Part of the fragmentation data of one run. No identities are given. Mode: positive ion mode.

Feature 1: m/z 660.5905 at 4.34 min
{"mz_array": [660.592,600.438,270.316],
 "intensity_array": [11,4,100]}

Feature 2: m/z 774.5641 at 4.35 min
{"mz_array": [774.560,756.554,184.073],
 "intensity_array": [100,72,20]}

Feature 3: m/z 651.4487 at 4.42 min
{"mz_array": [651.450,634.503,634.420,591.424,542.464,416.253,261.114,219.174,198.088,184.073,130.025],
 "intensity_array": [100,2,18,5,2,45,6,30,38,6,4]}

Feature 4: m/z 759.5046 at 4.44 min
{"mz_array": [759.505,742.511,742.474,724.474,655.397,219.174,184.074,177.126],
 "intensity_array": [100,3,11,3,4,56,13,6]}

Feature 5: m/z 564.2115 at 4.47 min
{"mz_array": [564.209,547.336,529.881,519.363,504.227,458.318,371.104,355.069,341.041,307.127,307.112,266.994,233.101,207.031,175.063,175.049,159.081,133.013],
 "intensity_array": [66,15,6,9,6,11,100,54,9,14,28,18,65,22,14,11,29,12]}

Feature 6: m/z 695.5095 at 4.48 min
{"mz_array": [695.506,636.435,580.537,512.443],
 "intensity_array": [100,23,11,16]}

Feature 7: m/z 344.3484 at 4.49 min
{"mz_array": [344.350,327.203,327.078,327.010,250.999,215.023,174.995,98.985,88.112],
 "intensity_array": [78,11,100,20,11,6,10,11,5]}

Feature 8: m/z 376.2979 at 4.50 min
{"mz_array": [376.295,341.300,341.207,293.189,293.128,256.970,255.967,107.087,88.118],
 "intensity_array": [100,4,4,8,1,7,4,2,2]}

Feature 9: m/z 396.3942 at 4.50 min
{"mz_array": [396.391,379.363,379.319,338.343,321.311,59.064],
 "intensity_array": [89,5,5,12,5,100]}

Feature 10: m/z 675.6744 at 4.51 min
{"mz_array": [675.666,657.587,657.529,616.169,615.430,360.319,338.341,321.315,303.303,251.233,186.077,185.078,184.073,125.002],
 "intensity_array": [38,7,8,20,12,4,100,14,10,5,18,25,65,4]}

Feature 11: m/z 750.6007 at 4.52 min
{"mz_array": [413.267],
 "intensity_array": [100]}

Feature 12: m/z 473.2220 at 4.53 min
{"mz_array": [473.220,417.157,361.096,305.032,229.002,210.991,165.030,147.117,147.020],
 "intensity_array": [45,100,16,7,6,5,6,4,15]}

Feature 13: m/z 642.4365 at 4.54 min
{"mz_array": [642.435,625.408,505.349,491.339,119.086],
 "intensity_array": [48,100,6,4,22]}

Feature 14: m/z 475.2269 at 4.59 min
{"mz_array": [475.226,419.164,418.160,417.156,363.102,361.093,335.178,147.019],
 "intensity_array": [63,100,29,15,9,6,7,9]}

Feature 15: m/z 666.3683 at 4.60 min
{"mz_array": [666.367,621.309,565.245,509.185],
 "intensity_array": [94,100,10,12]}

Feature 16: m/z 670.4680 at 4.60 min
{"mz_array": [670.464,653.305,652.505,635.510,629.335,629.326,625.414,625.320,624.310,621.334,621.319,588.442,588.390,569.250,565.243,505.368,505.343,487.348,414.305,385.297,357.257,239.241,129.051,119.085],
 "intensity_array": [100,3,1,1,1,9,23,11,4,2,4,2,1,1,1,2,4,2,11,11,1,2,2,10]}

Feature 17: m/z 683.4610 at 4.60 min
{"mz_array": [624.433,623.314,622.311,621.310,567.249,566.249,511.188,510.190],
 "intensity_array": [7,100,13,4,16,7,16,11]}

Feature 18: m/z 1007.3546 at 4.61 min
{"mz_array": [1007.363,990.677,951.305,895.230,895.186,479.071],
 "intensity_array": [100,2,22,32,6,4]}

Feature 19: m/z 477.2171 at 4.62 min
{"mz_array": [477.222,417.157,361.094,335.178,305.041,305.025,279.112,271.204,223.052,215.143,213.163],
 "intensity_array": [11,100,37,48,9,5,25,15,16,9,7]}

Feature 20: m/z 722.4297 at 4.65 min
{"mz_array": [722.426,621.310,565.246,509.185,102.129],
 "intensity_array": [100,77,5,6,40]}

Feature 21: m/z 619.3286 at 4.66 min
{"mz_array": [619.325,601.416],
 "intensity_array": [100,20]}

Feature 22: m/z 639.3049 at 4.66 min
{"mz_array": [622.311,621.310,566.249,565.247,510.187,509.184,454.126,453.122,336.181,335.177,280.118,279.115,272.209,271.206,223.052],
 "intensity_array": [100,7,39,10,30,19,12,9,10,8,6,7,7,5,6]}

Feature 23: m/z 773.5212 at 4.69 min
{"mz_array": [773.521,756.497,643.294,538.327,219.175,191.144,184.073,153.138,153.100],
 "intensity_array": [100,23,5,4,67,19,19,8,8]}

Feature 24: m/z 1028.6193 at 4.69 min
{"mz_array": [1028.614,638.337,621.309,565.248,509.185],
 "intensity_array": [12,36,100,9,5]}

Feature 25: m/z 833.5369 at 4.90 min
{"mz_array": [816.567,816.517,798.541,788.524,788.498,780.574,780.542,773.470,770.511,760.457,760.436,748.545,732.474,714.458,704.421,704.386,648.500,648.328,598.346,573.482,570.346,552.346,542.280,514.281,496.286,443.300,442.305,441.300,415.269,414.273,413.264,380.181,352.189,334.179,219.175,184.073],
 "intensity_array": [6,100,14,27,7,6,6,13,70,20,14,14,8,11,8,23,9,7,28,7,26,24,21,13,13,13,16,9,7,10,21,16,29,18,61,8]}

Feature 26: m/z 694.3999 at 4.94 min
{"mz_array": [694.396,579.532,74.098],
 "intensity_array": [100,57,8]}

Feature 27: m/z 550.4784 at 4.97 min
{"mz_array": [550.475,533.415,533.374,515.429,494.265,494.237,490.248,489.252,463.290,438.184,437.196,396.400,382.123,337.199,319.198,317.100,151.145,143.087,88.114],
 "intensity_array": [100,43,13,15,28,9,35,6,3,24,12,3,6,8,15,18,12,5,35]}

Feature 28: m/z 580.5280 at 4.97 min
{"mz_array": [580.529,563.502,545.491,527.481,433.409,419.339,413.306,281.243,163.145],
 "intensity_array": [45,32,100,48,6,6,15,5,5]}

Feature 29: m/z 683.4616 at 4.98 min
{"mz_array": [683.465,647.292,642.263,624.480,624.443,623.467,623.437,623.313,622.305,621.300,567.265,511.186,510.201,454.117,413.269,59.063],
 "intensity_array": [100,4,4,8,4,6,14,73,4,3,13,8,7,3,3,4]}

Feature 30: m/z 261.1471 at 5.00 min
{"mz_array": [244.169,201.065,201.050,160.036,159.032,141.039,140.006,138.998,99.980,98.977,96.958],
 "intensity_array": [25,15,7,77,40,19,25,12,58,100,10]}

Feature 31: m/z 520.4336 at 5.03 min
{"mz_array": [520.436,503.310,503.289,502.361,460.219,447.251,437.256,406.738,386.311,385.297,369.339,185.151,129.101,111.045,102.130,88.114],
 "intensity_array": [100,16,6,9,8,6,8,9,4,8,14,5,3,3,11,75]}

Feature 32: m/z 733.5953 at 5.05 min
{"mz_array": [733.593,675.542,184.073],
 "intensity_array": [16,100,29]}

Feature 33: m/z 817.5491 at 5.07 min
{"mz_array": [817.548,800.521,744.456,713.493,697.525,688.395,632.331,576.270,526.292,503.293,470.229,219.175,163.111],
 "intensity_array": [100,7,20,7,4,76,36,23,4,4,5,13,7]}

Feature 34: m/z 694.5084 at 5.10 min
{"mz_array": [694.518,664.979,579.535,474.459],
 "intensity_array": [85,7,100,4]}

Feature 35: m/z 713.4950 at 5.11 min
{"mz_array": [713.500,654.425,530.428,503.291,475.266,444.218,416.190,184.074,162.956],
 "intensity_array": [100,20,2,2,1,2,1,10,1]}

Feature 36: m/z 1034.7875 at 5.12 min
{"mz_array": [1034.800,1016.671,1003.684,1003.465,999.729,972.595,920.661,699.532,698.527,697.551,697.526,697.502,681.546,644.299,643.296,458.419,414.292,414.260,413.271],
 "intensity_array": [91,6,6,6,12,41,17,5,8,15,96,75,20,91,100,12,8,32,98]}

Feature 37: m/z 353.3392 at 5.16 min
{"mz_array": [336.285,311.177,270.176,270.147,270.106,266.148,252.170,252.133,236.203,210.120,167.082,127.088,88.113,86.098,84.082,69.071],
 "intensity_array": [56,44,43,100,59,37,53,46,63,38,36,95,56,40,59,90]}

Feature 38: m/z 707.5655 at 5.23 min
{"mz_array": [707.564,648.491,524.501,518.488,500.482,494.489],
 "intensity_array": [100,26,14,1,1,2]}

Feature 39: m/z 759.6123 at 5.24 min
{"mz_array": [759.606,701.557,184.073],
 "intensity_array": [19,100,25]}

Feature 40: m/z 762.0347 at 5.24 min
{"mz_array": [762.032,745.455,740.458,732.016,731.523,731.504,725.537,724.538,723.540,704.560,704.525,703.562,702.555,702.488,701.976,689.418,689.395,688.409,681.423,665.465,664.470,651.430,633.332,632.318,541.484,540.473,472.772,444.214,220.177,219.174,185.077,184.073,104.108],
 "intensity_array": [100,7,3,35,8,4,4,29,51,17,5,67,11,11,4,5,5,3,3,12,18,6,8,6,3,11,3,4,7,21,7,19,4]}

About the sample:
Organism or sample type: Homo sapiens
Material: plasma
Clinical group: scleroderma with PAH
Method: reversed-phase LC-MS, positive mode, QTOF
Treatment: peak exercise
Study: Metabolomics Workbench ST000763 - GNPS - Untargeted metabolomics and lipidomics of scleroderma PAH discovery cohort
